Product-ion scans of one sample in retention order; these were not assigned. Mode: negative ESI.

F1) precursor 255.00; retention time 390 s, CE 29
255.27,100
253.14,3
240.80,23
238.06,3
236.95,46
236.12,17
228.95,10
224.90,4
223.25,3
211.81,4
210.91,15
210.13,7
208.84,6
194.70,4
193.14,2
191.89,2
173.24,3
170.81,3
158.11,9
150.97,2
112.81,2
88.83,5

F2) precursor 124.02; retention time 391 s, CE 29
123.82,83
106.95,4
105.75,9
104.90,58
103.69,39
96.91,2
92.76,11
91.87,14
90.68,4
79.65,100
61.81,93
60.80,5
59.77,9

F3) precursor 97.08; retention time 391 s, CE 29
96.79,100
78.91,1
52.74,4

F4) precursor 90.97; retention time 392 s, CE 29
90.76,100
75.89,1
60.92,1

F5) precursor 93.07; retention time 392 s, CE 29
92.85,100
73.90,1
72.87,1

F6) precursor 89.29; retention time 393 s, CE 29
70.91,100
60.93,10

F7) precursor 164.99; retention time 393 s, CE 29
164.97,33
149.88,15
148.97,66
146.88,33
137.00,100
135.94,45
135.17,10
133.89,15
132.87,39
131.88,12
120.78,62
118.84,11
117.90,13
102.95,31
101.90,76
100.95,32
92.93,19
86.93,14
83.76,8
74.82,18
73.83,24
60.89,8

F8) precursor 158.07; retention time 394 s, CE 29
158.07,100
140.02,1
139.00,1
113.89,1
112.87,3
111.75,4

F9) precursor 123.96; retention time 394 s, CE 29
123.79,43
105.80,6
104.72,20
104.07,19
92.93,4
91.96,3
90.96,3
79.86,60
79.24,19
78.40,4
61.69,100
60.85,4
59.80,5

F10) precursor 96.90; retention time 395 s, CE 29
96.64,100
52.66,3

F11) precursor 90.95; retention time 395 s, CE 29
90.66,100
70.90,1

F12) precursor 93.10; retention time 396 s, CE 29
92.77,100
71.93,1

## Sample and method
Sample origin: Nicotiana tabacum
Material: leaf
Method: LC-MS negative ion mode, Thermo LTQ
Strain: White Burley
Title: M-CMV infected Nicotiana tabacum
